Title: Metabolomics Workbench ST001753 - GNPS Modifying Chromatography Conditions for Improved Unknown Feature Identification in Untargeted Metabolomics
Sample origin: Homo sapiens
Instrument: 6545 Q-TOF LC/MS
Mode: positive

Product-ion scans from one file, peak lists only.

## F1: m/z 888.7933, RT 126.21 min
60.0814 13
95.0698 7
158.9643 21
246.2275 3
320.8778 8
573.4785 16
573.5466 1
576.5091 3
577.5163 7
589.4732 4
616.9211 2
617.7952 10
617.8187 6
629.5460 10
638.7751 3
857.6222 4
870.8407 11
888.7809 100

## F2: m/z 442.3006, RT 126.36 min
90.9771 62
91.9780 14
100.1114 8
115.9569 10
149.9660 4
158.9644 9
164.0782 4
226.0789 21
238.9201 2
249.2205 3
260.8887 7
274.8199 11
307.0086 2
323.2183 8
346.1704 6
359.9492 5
367.7971 26
368.7997 10
410.2123 6
423.2030 6
442.2999 100

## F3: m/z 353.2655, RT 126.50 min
67.0544 19
72.0801 100
73.0387 25
75.0998 24
90.0904 83
90.9771 59
123.1149 71
183.9783 10
202.8085 6
248.9189 18
263.0666 27
279.1202 34
289.1759 54
294.8541 17
353.2626 36

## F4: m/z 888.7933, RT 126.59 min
46.0658 25
98.9511 10
154.0217 2
226.9454 9
246.9418 5
521.2655 4
532.9316 12
549.8431 26
560.8104 3
563.1640 8
576.5125 19
601.4985 2
615.4979 4
616.8366 5
627.0957 1
628.5226 19
639.8427 11
691.6859 32
727.2654 11
787.1724 10
787.2026 1
847.9953 3
857.3903 10
888.7886 100

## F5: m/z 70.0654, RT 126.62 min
70.0657 100

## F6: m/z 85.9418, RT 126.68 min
41.0383 22
55.9350 26
56.0485 27
56.9423 21
57.0550 11
57.9348 100
58.0628 8
58.9952 33
71.0732 27

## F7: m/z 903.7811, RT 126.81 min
46.0658 100
47.0688 11
174.1060 5
627.5214 4

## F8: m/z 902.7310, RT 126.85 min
46.0659 100
47.0693 9
902.7276 76

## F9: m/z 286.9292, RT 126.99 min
64.9775 7
67.9341 5
71.0878 4
84.9368 4
109.1017 6
112.9693 20
118.8844 4
136.8773 13
150.8917 3
164.8719 100
164.9068 6
165.8677 3
179.8995 5
180.8661 6
180.9024 14
181.8627 4
184.8610 10
193.8824 4
194.0015 6
210.9147 24
255.8610 7

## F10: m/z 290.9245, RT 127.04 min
44.0566 10
56.0503 25
58.0629 9
82.9590 37
88.0776 28
96.9373 37
97.0638 18
112.9688 100
113.9698 20
114.9838 12
122.0788 12
144.9947 14
151.0839 11
152.8719 33
154.8853 18
156.8664 14
166.8690 14
168.8669 61
180.8659 39
184.8974 99
198.8778 21
214.9388 13
228.2293 21
228.8853 13
228.9692 14
240.8874 9
242.2495 77
243.2515 21

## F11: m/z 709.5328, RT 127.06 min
46.0663 30
74.0946 64
216.9217 21
226.9481 100
288.9190 48
341.2039 15
505.7929 10
505.8387 82
579.2763 19
610.7233 31
612.5261 52
627.8366 12
641.5204 8
665.5629 8

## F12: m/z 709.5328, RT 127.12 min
46.0662 54
74.0966 100
90.9764 49
226.9472 8
325.2052 28
341.2023 11
342.2428 56
342.3037 3
437.1775 13
464.1986 32
504.9493 25
505.9070 32
605.0753 11
614.1782 8
641.3724 6
641.4917 30
642.4131 35
642.5151 9
664.4493 58
664.5081 5
709.5342 100

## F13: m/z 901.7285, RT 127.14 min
46.0658 100
47.0691 4
901.7226 50

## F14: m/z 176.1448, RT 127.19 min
44.0500 68
58.0349 16
67.9335 6
72.0812 100
80.9710 5
99.9401 10
116.0843 8
132.0847 19
144.1175 6
147.0855 5
158.1302 10
176.1445 6

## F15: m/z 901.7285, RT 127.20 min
46.0657 100
47.0684 5
901.7233 58

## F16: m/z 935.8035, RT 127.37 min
111.1171 9
123.1160 12
123.1408 2
149.1290 9
216.9183 9
226.9475 9
285.2158 3
337.2720 7
362.9235 2
430.9098 6
516.9843 5
577.5124 6
590.5097 9
597.4798 10
614.5202 4
632.6254 4
634.7452 2
653.5374 5
673.8835 13
732.7943 6
758.9841 3
867.7235 4
877.7103 6
878.7112 9
901.5864 2
905.9459 5
929.1514 3
935.7986 100

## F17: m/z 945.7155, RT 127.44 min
90.0915 13
227.9557 5
239.1808 6
336.9152 3
359.2573 5
488.8704 3
877.7214 100
878.7210 22
879.5621 5
945.7122 15

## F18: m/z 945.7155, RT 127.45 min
90.9757 4
226.9481 5
560.3093 3
575.4966 4
623.4811 3
683.7903 4
734.6674 4
877.7239 100
878.7276 38
879.6808 5
945.7235 20

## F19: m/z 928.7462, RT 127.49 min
69.0696 1
74.0967 36
100.1139 2
226.9511 2
598.4781 2
672.5008 1
928.7418 100

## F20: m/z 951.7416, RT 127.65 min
46.0661 32
96.0432 4
226.9510 7
552.9105 1
579.2359 2
647.4982 3
679.8019 2
747.7733 2
747.8234 2
866.5824 2
866.7125 2
935.9395 1
949.7653 2
951.7416 100

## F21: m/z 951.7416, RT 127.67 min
46.0654 32
47.0688 1
119.0841 8
430.9139 2
433.1322 2
491.2280 1
577.8705 4
600.8403 2
612.8424 1
623.5146 2
636.8591 2
647.5049 3
670.3694 2
951.7413 100

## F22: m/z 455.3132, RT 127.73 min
85.0261 5
93.0706 3
95.0841 4
128.9989 8
191.0948 12
209.0680 2
267.1149 6
290.7909 2
291.7979 2
315.1552 2
319.1924 4
319.7878 42
320.8022 5
323.7868 3
329.1753 6
334.9070 3
364.7849 16
365.7922 4
372.2993 9
379.8816 12
381.2314 6
386.9727 6
409.0984 6
410.7729 6
422.8074 10
437.7871 16
438.1893 5
455.3124 100

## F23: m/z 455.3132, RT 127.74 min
57.0699 8
64.9778 14
74.0988 3
81.0689 5
90.9756 6
171.0043 7
173.8577 1
235.0884 5
235.1625 7
246.7956 6
251.9119 2
274.7960 7
293.0590 2
305.1599 2
318.7871 7
318.8415 8
319.7915 23
329.1695 2
363.7794 2
389.1678 7
409.0964 6
409.1364 1
409.7724 3
410.7813 8
415.2024 2
420.2495 1
436.7795 10
455.3134 100

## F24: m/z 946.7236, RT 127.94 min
46.0648 16
71.0831 4
158.9597 18
203.1772 6
211.1473 9
271.2392 12
275.0610 7
280.8913 15
285.1068 8
339.2649 11
405.2803 13
601.5129 10
603.5311 14
634.8724 6
647.4273 8
695.1556 4
703.7707 16
742.8268 16
745.6818 4
810.8662 13
877.7126 5
878.1558 20
878.7298 100
879.7293 14
906.8167 9
923.5036 11
937.9376 4
946.7148 80

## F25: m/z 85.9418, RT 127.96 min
40.9332 8
40.9697 43
41.0399 8
44.0149 23
44.0515 54
55.9342 25
56.0501 61
56.9425 10
57.9340 100
58.0659 59
69.0683 68
71.0354 9

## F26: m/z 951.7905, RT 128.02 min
46.0657 100
47.0691 6
93.0694 4

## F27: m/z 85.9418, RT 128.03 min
40.9691 62
41.0110 9
41.0404 61
43.0543 24
56.0508 7
56.9423 31
57.0575 36
57.9355 100
58.0661 61
69.0072 11

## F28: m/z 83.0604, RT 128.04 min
42.0346 41
43.0537 9
53.9390 8
55.0554 100
56.0495 4
83.0599 51

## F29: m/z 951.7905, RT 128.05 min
46.0657 100
134.9916 3
189.1239 5
226.9493 13
269.2118 4
618.0867 4
869.9429 3
878.0947 7

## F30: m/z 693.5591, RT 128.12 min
123.1165 2
274.9946 2
283.1971 6
309.1210 2
325.2111 21
325.8742 2
334.2156 1
362.9177 5
421.0865 4
556.8300 4
578.5068 3
610.1165 1
644.4955 4
663.4337 1
693.5585 100

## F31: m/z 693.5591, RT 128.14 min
59.0501 4
223.0668 5
275.3154 1
307.0836 4
325.2163 5
326.2141 3
327.2259 7
353.9168 5
361.1863 2
367.8897 1
369.7198 1
404.1618 5
420.9784 5
421.8140 3
490.8127 5
547.9731 1
553.2059 2
610.2376 1
629.8503 2
630.1985 1
671.1695 6
693.5568 100

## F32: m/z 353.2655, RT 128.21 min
72.0797 21
76.9977 72
80.9488 15
81.0713 32
90.0927 6
90.9766 68
146.9111 15
154.9655 39
167.0339 100
192.1763 32
212.9807 11
223.0948 14
239.0474 44
259.1606 3
263.0664 36
295.0814 6
307.2180 9
308.2563 23
309.2617 20
311.1455 36
312.1647 28
321.1686 30
335.1363 38
335.2152 74
353.2644 13

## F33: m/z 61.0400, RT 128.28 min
44.0130 100
44.0500 62
45.0553 60
61.0423 52

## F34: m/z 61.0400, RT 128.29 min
43.0282 14
44.0131 100
45.0538 64
46.0617 5
61.0387 14

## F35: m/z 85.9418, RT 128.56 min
41.0403 86
44.0500 66
53.9373 14
56.0505 27
57.9344 100
58.0655 6
69.0688 71
71.0720 47

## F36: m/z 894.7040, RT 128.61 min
90.0920 2
158.9605 6
227.9562 3
336.9213 2
337.9256 4
434.9796 5
577.5103 2
595.5541 2
605.5483 2
610.5884 2
612.8094 1
624.5044 1
798.6668 4
827.6512 2
827.7056 30
828.4542 2
863.0131 2
865.7691 2
871.5303 1
894.7034 100

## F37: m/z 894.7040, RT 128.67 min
40.9617 3
64.9795 9
88.0764 6
88.1094 1
90.0874 5
90.9758 8
226.9440 3
400.9838 1
565.9385 1
607.5670 2
621.5700 1
621.7776 3
622.7193 3
658.7227 1
728.7970 3
774.4973 4
802.7917 1
813.6127 4
827.7067 28
829.2851 1
854.1674 2
892.9839 2
894.7017 100

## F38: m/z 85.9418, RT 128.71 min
40.9714 28
41.0392 100
41.0625 4
44.0153 8
44.0501 47
57.9399 35
58.0649 42

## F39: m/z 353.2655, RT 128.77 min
60.0785 7
61.0388 4
69.0691 13
72.0800 100
73.0412 56
74.0965 38
80.9481 26
90.9774 72
91.0155 3
91.0922 28
111.0793 24
123.0432 75
159.0779 11
173.0042 33
177.9868 22
217.0735 20
253.1032 5
279.2299 13
291.8004 27
293.0351 42
322.1624 7

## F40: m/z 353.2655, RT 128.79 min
71.0829 25
72.0809 34
73.0386 29
81.0681 15
90.9790 7
248.1675 7
248.8050 41
251.1328 11
258.8477 9
271.0919 16
289.1380 12
290.9283 47
293.1365 6
321.2371 13
353.2636 100

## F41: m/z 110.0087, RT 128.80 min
55.0547 55
66.0164 29
68.9816 100
69.0069 4
93.0677 54
94.0553 22
95.0706 23

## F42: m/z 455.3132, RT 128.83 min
46.0641 9
90.9766 8
109.0634 10
151.0454 18
174.8720 6
240.0250 4
266.2529 3
272.9562 7
290.7837 7
291.8676 2
318.7882 2
319.7964 31
319.8697 1
320.7994 8
329.1737 11
363.7865 3
365.7791 5
366.9514 1
367.2126 9
380.7860 14
380.8092 8
381.7927 3
437.2860 5
455.3111 100

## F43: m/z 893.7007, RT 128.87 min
156.9848 4
398.8850 2
484.8402 2
487.9358 1
488.8675 1
569.4769 1
580.4994 1
592.5192 1
593.5600 2
594.2896 2
594.5496 2
605.5471 2
608.5743 1
613.5242 2
620.7116 1
655.3623 1
829.9758 3
893.6982 100

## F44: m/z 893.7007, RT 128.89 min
46.0656 4
60.9182 1
100.1136 2
158.9631 6
226.9434 2
267.2682 1
534.8647 1
553.7844 1
578.5219 1
593.5353 2
605.5566 2
606.5458 2
620.5533 1
748.9502 2
825.9155 3
849.0912 1
881.8215 3
893.6970 100

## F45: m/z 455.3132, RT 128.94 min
74.0963 4
90.9756 8
173.8586 7
188.0424 6
223.0935 5
238.8905 5
259.0472 5
273.7886 3
274.7984 7
275.8988 3
285.1835 7
291.7962 5
311.1593 5
318.7924 29
318.9565 8
320.8071 2
321.9787 6
335.7795 5
339.1844 2
341.8348 6
349.8238 21
349.8963 1
363.8175 1
365.0541 2
380.7744 2
391.7922 2
409.7800 3
455.3093 100

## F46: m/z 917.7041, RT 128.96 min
64.9780 29
74.0971 48
184.0638 15
226.9478 13
305.8885 3
319.2138 6
353.3508 14
418.9114 4
606.5491 9
606.5681 9
630.8673 7
645.7257 12
780.5510 25
781.5519 8
781.8138 12
826.6118 4
871.2524 4
901.7328 4
914.0990 8
917.7025 100

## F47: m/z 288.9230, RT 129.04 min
69.0709 15
71.0841 6
85.0078 5
90.9765 100
110.9714 10
112.9842 13
116.0693 11
127.0890 13
137.1284 5
166.8656 11
168.9228 6
172.8653 10
182.8996 12
198.8970 7
211.8780 6
212.9141 11
217.0467 5
246.1890 8
253.2348 19
259.1559 3

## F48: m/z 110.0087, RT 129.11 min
55.9329 18
64.9788 6
68.9814 100
69.0044 5
69.0609 21
79.9418 6
94.0284 27

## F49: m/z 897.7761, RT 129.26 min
263.2361 4
337.2740 4
552.5043 4
599.5023 56
601.5178 100
624.5071 3
829.7058 5
881.7561 22
897.7893 6

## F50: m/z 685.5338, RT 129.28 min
46.0639 70
147.1176 40
147.1305 13
226.9405 39
262.9149 100
262.9818 3
295.0970 75
296.0975 42
316.1985 65
317.2069 72
331.9035 15
341.0124 48
356.3352 19
369.8870 7
414.8907 37
423.8521 49
423.8899 7
430.0814 16
431.0804 60
431.5106 10
541.7470 5
549.4808 35
603.8974 54
605.0271 33
666.1176 87
666.8505 23

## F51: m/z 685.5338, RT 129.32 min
73.0464 39
221.0835 78
222.0759 13
227.1204 7
277.9010 37
278.8931 17
295.1050 22
317.2062 100
318.9503 43
341.0186 18
372.0977 18
429.0888 22
550.8455 27
551.7280 45
617.3553 7
669.4131 19
683.6408 10
